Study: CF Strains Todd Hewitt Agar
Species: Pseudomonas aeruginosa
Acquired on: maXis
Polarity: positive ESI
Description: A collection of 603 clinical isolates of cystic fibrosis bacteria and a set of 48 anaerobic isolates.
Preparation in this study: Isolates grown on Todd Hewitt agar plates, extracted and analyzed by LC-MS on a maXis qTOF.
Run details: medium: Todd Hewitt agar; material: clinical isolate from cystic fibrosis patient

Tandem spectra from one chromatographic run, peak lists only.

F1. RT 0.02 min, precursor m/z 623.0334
623.0352;100
540.0047;85
559.0395;40
393.9688;39
287.9456;37
558.0031;33
475.9984;32
620.1738;31
508.1205;29
395.9572;27
185.9894;26
333.9466;26
415.9595;26
502.8777;26

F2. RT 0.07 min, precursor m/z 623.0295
539.9991;100
623.0341;83
477.9935;74
478.9625;64
439.8438;48
399.9467;46
393.9719;39
557.9999;36
331.9600;30

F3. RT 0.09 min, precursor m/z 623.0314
623.0311;100
540.0070;92
413.9716;43
477.9868;42
331.9463;35
479.0279;29
540.0547;25
329.9546;24
475.9853;24
393.9682;21
558.0117;19
478.9797;18

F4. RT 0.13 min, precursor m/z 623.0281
540.0059;100
477.9892;96
395.9654;70
393.9703;49
269.9429;49
365.3315;46
413.9785;42
451.9178;42
272.9332;41
558.0179;39
248.9801;38
415.9648;33
494.0209;29

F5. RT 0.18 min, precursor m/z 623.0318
623.0289;100
413.9776;74
475.9961;71
540.0098;46
455.9857;43
127.1202;40
370.9688;40
477.9908;39
291.9434;38
330.9647;34
558.0242;34
247.0043;31
415.9849;27
349.9564;27

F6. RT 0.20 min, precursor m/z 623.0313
623.0345;100
540.0026;70
541.0079;46
147.0154;40
524.3581;40
296.7079;38
290.0040;29
311.9564;29
393.9727;29
395.9693;29
493.9999;27
477.9910;27

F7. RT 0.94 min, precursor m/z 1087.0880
922.0103;100
923.0139;26
166.0841;17
167.0905;9
120.0795;8
121.0801;8
217.1152;7
662.6811;7
781.4243;6
918.8323;6
924.0607;5
294.1434;4

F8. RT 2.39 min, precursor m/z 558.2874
226.1178;100
358.1700;78
341.1476;52
115.0864;51
188.0713;42
243.1075;38
244.0941;37
227.1213;28
342.1640;28
343.1662;28
261.1193;27
173.1242;25
244.1231;23
227.0667;23

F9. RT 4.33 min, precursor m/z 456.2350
136.0754;100
235.1444;50
120.0809;39
229.1545;28
325.1712;21
137.0773;18
217.1319;18
383.2273;17
263.1365;17
245.1271;16
314.6786;16
127.0910;15
273.1563;15
304.6878;14

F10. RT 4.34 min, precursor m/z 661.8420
230.1127;100
300.1904;62
201.1223;45
245.1121;28
337.2200;20
463.2562;16
229.1561;16
174.1286;15
583.3218;13
435.2569;11
609.3583;11
464.7104;11
430.7112;11
360.2054;11

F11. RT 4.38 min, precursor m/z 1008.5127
1008.5147;100
245.1200;25
1003.5656;23
172.0338;20
667.3261;19
771.7388;19
237.1109;18
383.2446;18
274.0937;17
246.1173;17
440.2566;17
912.4507;16
749.9781;16
227.0959;16

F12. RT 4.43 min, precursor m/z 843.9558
245.1120;100
838.5035;88
827.4257;56
444.2481;49
839.5222;37
828.4218;36
246.1113;26
244.1273;24
445.2395;23
820.5027;23
230.1171;22
583.3231;19
469.1890;18
739.4510;18

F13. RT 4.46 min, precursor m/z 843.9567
245.1121;100
838.5099;37
827.4300;33
126.0824;25
841.5142;25
646.7001;23
839.5118;23
835.4533;21
383.2330;20
630.6940;20
622.8505;20
749.2869;19
839.5493;19
314.1642;19

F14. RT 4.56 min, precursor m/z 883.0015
344.1803;100
838.5013;50
839.5032;41
840.5119;21
444.2401;18
345.1820;17
739.4393;16
583.3170;15
820.5005;14
821.4905;12
227.0981;9
809.4189;8
711.4409;8
472.2397;7

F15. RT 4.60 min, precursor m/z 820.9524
360.1926;100
361.1981;37
200.1404;23
583.3279;22
229.1541;21
728.0480;16
743.6268;16
557.4011;15
583.3983;14
772.2101;14
213.1149;14
226.1201;14
729.7762;14
595.2311;14

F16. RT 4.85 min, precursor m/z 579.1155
253.0432;100
225.0641;86
207.0543;80
262.0486;46
273.0523;42
255.0443;28
317.0437;25
237.0316;18
505.0853;12
356.0687;11
479.1018;11
355.2747;11
173.8477;11
149.0104;10

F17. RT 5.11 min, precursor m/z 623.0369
326.1973;100
623.0333;98
494.2635;79
133.0812;74
191.0805;72
211.1473;72
202.1286;69
314.2001;66
505.1374;66
531.1546;66
235.1349;65
478.9856;65
594.3747;65
608.1156;64

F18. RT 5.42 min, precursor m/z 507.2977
266.1506;100
267.1534;39
264.1357;26
284.1632;18
144.0943;15
375.2429;15
265.1308;14
359.2473;12
365.8410;11
120.1167;10
116.0428;10
372.1379;10
238.8099;10
309.9259;10

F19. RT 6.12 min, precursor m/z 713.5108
299.3066;100
300.3071;28
282.2799;26
283.2833;13
437.1970;7

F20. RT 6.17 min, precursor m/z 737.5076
323.3046;100
324.3083;18
306.2807;13
437.1921;10
307.2781;4

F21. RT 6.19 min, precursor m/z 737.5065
323.3042;100
437.1950;42
306.2793;25
324.3101;19
438.1967;13
115.0322;10
294.9097;10
323.3497;8
327.2577;8
386.7515;8
308.2798;8
151.0112;7
321.7501;7
323.1708;7

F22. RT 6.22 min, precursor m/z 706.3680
437.1929;100
438.1941;23
439.1949;19
576.9346;9
442.0085;8
516.9779;8
297.0402;8
131.0000;7
357.1290;7
643.2418;7
567.0977;7
271.1691;7
130.1164;7
597.1198;7

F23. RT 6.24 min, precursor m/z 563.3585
294.1819;100
292.1649;52
295.1837;24
293.1704;18
312.1895;14
253.2895;7
310.1760;6
164.9196;5
215.0174;5
393.2093;5
102.0001;5
272.2047;5
350.2464;5
132.0099;5

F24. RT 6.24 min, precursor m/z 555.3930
284.2000;100
272.2000;53
285.2031;31
270.1825;22
271.1850;9
273.2060;9
159.0684;6
172.0738;5

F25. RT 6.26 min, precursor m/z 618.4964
347.3023;100
294.1804;46
348.3046;27
292.1674;22
295.1876;9
293.1684;8
311.1767;6
325.3202;6
272.1993;5
494.0287;4

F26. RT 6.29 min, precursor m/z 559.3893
272.1983;100
288.1952;92
270.1839;34
292.1647;19
273.2024;11
272.2439;10
289.1964;7
271.1848;7
157.1014;6
294.1860;6
245.0837;5
271.2282;5
410.9265;5
258.8436;5

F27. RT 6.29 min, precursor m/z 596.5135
272.1990;100
270.1844;70
325.3201;35
273.2038;32
326.3235;20
271.1903;15
308.2942;12
309.2967;12
274.2043;9
155.0327;6
161.9698;5
186.8229;5
226.9373;5
270.2469;5

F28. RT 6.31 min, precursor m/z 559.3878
272.1981;100
288.1938;69
270.1863;50
273.2043;33
289.1938;21
290.1905;18
111.0777;16
288.2452;14
142.9846;13
114.0578;12
142.8301;12
274.2119;12
236.8174;11
131.0001;11

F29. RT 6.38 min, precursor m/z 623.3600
540.0053;100
282.9514;53
164.9279;52
358.2642;49
320.1471;47
153.1260;47
59.9042;44
239.0892;43
104.1108;42
201.1232;42
439.9606;42
250.8432;41
459.0395;41
167.0229;39

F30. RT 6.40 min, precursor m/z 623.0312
416.3846;100
561.1155;99
272.0177;80
300.1868;77
397.1689;73
286.9920;68
477.9822;68
347.2948;67
451.9207;67
546.6359;65
576.3380;65
597.0761;65
189.1505;64
186.1631;62

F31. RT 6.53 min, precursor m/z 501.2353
335.1566;100
353.1632;98
409.1879;59
317.1443;22
354.1660;19
96.0835;18
418.1957;16
270.2435;15
199.1745;14
410.2496;14
410.1935;14
223.1349;14
327.3330;14
380.8511;13

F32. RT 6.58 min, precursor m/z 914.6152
320.1975;100
321.2028;55
617.4099;25
322.1953;24
338.2104;21
491.1436;14
134.0368;13
135.0006;13
318.1973;13
304.9626;13
578.5314;12
786.9763;12
175.0325;11
314.2079;11

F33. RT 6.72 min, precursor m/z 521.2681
351.1378;100
379.1708;49
104.9930;30
521.2728;19
233.1093;18
380.1824;14
481.1461;14
264.1353;13
331.2260;13
352.1410;13
144.0755;12
216.8904;12
494.2372;12
243.0097;11

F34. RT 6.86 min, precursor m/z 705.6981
353.3530;100
354.3541;44
336.3268;15
375.3239;7
467.1082;7
593.3714;7
350.3248;7
158.1622;6
338.3310;6
370.9043;6
338.2487;6
337.3352;6
490.9407;6
213.1618;6

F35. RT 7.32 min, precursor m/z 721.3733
525.2259;100
526.2325;24
247.2048;22
577.5166;22
578.5212;19
237.1479;17
95.0866;17
260.0606;17
527.2444;16
525.2816;15
102.0665;15
224.2532;14
177.1142;14
143.1392;13

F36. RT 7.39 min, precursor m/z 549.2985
379.1682;100
380.1739;42
546.4872;12
215.0985;11
110.0721;9
549.3043;9
381.1733;9
212.1354;8
226.1174;8
169.0485;8
104.9937;8
153.1227;7
308.9467;7
267.1252;7

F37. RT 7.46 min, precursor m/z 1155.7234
359.2788;100
189.1472;32
171.1386;31
293.1228;26
360.2810;17
153.1286;16
341.2682;16
257.0998;11
239.0910;10
294.1266;9
469.3157;7
342.2732;6
190.1523;5
111.0441;5

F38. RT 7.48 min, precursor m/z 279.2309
149.0228;100
121.0287;30
150.0486;14
80.0279;14
168.0547;14
131.0728;13
203.0817;11
97.9219;11
122.0372;11
115.0576;11
191.0883;11
225.1289;10
93.0312;10
194.0870;10

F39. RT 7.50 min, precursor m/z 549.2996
379.1678;100
380.1711;29
233.1116;10
234.1082;7
503.2881;6
300.3279;6
549.2921;6
123.1156;6
149.0174;5
333.2542;5
232.0293;5
337.2581;5
221.1408;5
341.3189;5

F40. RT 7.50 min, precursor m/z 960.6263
455.2969;100
527.3195;49
456.2979;33
528.3234;19
549.2949;16
550.3109;13
457.3036;10
454.7139;9
456.3517;9
412.9112;9
359.9632;8
532.3818;8
194.1202;8
192.8620;8

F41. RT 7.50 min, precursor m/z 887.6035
455.2953;100
456.2983;43
231.0794;18
455.3724;16
171.1458;15
679.4070;15
286.1741;13
565.8152;13
455.1888;12
244.1662;12
153.1301;11
331.1708;11
471.2929;11
457.3049;11

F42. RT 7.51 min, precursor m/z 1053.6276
549.3000;100
550.3066;83
456.2879;21
551.2992;21
379.1666;20
543.2889;18
264.1119;15
232.1414;15
563.3118;13
393.2483;13
546.2963;13
527.3144;12
550.3687;12
300.3141;12

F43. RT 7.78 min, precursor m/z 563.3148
379.1689;100
393.1848;40
92.8780;14
233.1176;12
312.1663;12
380.1780;11
385.1776;11
365.1494;11
129.0981;10
234.1115;10
262.9343;10
263.1160;10
422.3937;10
560.5133;10

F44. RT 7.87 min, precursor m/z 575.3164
379.1711;100
575.3150;22
233.1106;20
380.1732;17
104.9916;11
401.2089;6
346.6807;6
147.1169;6
406.2137;5
215.1041;5
233.1388;5
232.9756;5
378.7713;5
381.1749;5

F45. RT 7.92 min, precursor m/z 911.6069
553.3352;100
554.3429;59
575.3084;24
553.4064;18
381.2591;15
367.1467;14
640.0553;14
578.5123;14
783.4780;14
373.0707;13
330.1738;13
537.4021;13
226.9584;13
675.3004;13

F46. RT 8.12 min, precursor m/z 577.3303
379.1683;100
407.1999;53
577.3304;24
379.2206;19
380.1767;17
408.1978;16
215.0994;16
383.1948;13
261.1425;12
105.0014;9
365.0700;9
243.1295;8
358.2764;8
184.9773;8

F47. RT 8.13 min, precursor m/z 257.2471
175.0612;100
188.0706;31
147.0677;25
186.0538;13
130.0670;11
146.0608;10
202.0862;10
176.0677;9
174.0582;7
189.0852;7
91.0575;6
124.9379;6
104.0509;5
118.0668;5

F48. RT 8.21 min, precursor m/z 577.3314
379.1681;100
407.1995;43
380.1725;18
149.0221;13
104.9936;13
408.2068;11
233.1095;11
383.3109;9
234.1145;9
575.4078;6
487.3131;6
577.3342;6
235.1193;6
157.1188;6

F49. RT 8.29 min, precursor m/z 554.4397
340.3171;100
409.2897;37
283.2617;35
137.1362;28
554.4340;27
357.1853;19
176.0966;19
552.3870;18
236.1693;17
233.1909;16
341.3329;16
102.0926;16
551.6190;15
339.8704;15

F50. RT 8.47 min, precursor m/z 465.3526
465.3498;100
368.3538;31
311.2919;18
86.1073;12
222.9272;12
284.0294;11
132.1035;11
170.1436;10
291.1697;10
95.0826;9
212.1702;9
412.3784;9
353.2430;8
369.3512;8

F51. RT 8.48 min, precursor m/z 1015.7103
685.4332;100
686.4326;48
687.4488;42
357.1512;24
228.0226;14
687.5253;13
353.2897;13
684.8071;13
652.3188;12
351.9402;12
519.2725;12
1013.3418;12
128.9422;11
465.3565;11

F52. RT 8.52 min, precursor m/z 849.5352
519.2595;100
520.2693;21
130.1574;14
220.8546;13
300.2527;12
445.2563;12
375.3010;12
680.4036;11
299.1927;11
301.0834;11
550.4965;11
808.9931;11
260.8980;11
437.2346;11

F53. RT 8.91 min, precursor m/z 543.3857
543.3887;100
257.2661;17
184.8862;13
130.0870;13
308.1402;12
343.1140;12
185.1124;12
87.0507;11
207.0645;11
256.2670;11
300.0700;10
132.0991;10
235.1316;10
245.1709;10

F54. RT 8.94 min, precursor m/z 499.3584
499.3597;100
335.2173;19
372.2256;12
261.1479;11
161.1333;11
165.0556;11
482.4755;11
254.1396;11
336.2162;11
393.8161;10
399.2035;10
179.0579;9
133.0948;9
399.2989;9

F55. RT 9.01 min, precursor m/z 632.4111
632.4141;100
301.2084;17
630.4043;16
301.2485;15
308.1494;15
470.4303;14
430.6619;14
566.2126;14
337.0319;13
108.0831;13
293.0960;13
506.3925;13
291.2441;13
179.1032;12

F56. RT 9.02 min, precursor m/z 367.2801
324.3258;100
301.2142;24
53.9328;23
107.0913;23
170.1980;23
151.1440;21
184.1911;21
173.0811;19
210.8634;19
197.0590;18
133.9815;18
240.1477;18
325.3370;17
367.2758;17

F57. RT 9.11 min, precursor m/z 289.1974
175.0622;100
176.0653;39
188.0706;22
147.0674;22
289.1979;21
146.0574;20
202.0831;10
116.0557;9
129.0597;9
133.0512;8
117.0580;7
221.0879;7
287.1864;7
242.1485;6

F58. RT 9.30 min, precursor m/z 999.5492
337.1023;100
686.4365;13
685.4279;12
336.0731;11
339.2527;10
338.1087;9
339.2914;9
78.0697;8
140.0709;8
285.8093;8
387.2247;8
336.1751;7
230.1439;7
341.3854;7

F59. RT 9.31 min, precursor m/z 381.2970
225.0428;100
214.2494;96
129.0688;94
229.1409;91
118.0819;87
251.0862;85
354.2165;82
127.0330;75
351.1254;75
367.9090;74
215.2538;63
242.2788;57
158.1598;54
197.0732;51

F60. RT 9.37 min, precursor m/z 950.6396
288.1953;100
286.1801;52
289.1968;35
287.1815;15
290.1936;9
81.0537;8
240.0310;7
685.4377;7
263.0246;7
506.7464;7
184.8960;7
165.1171;7
600.4329;6
756.5475;6
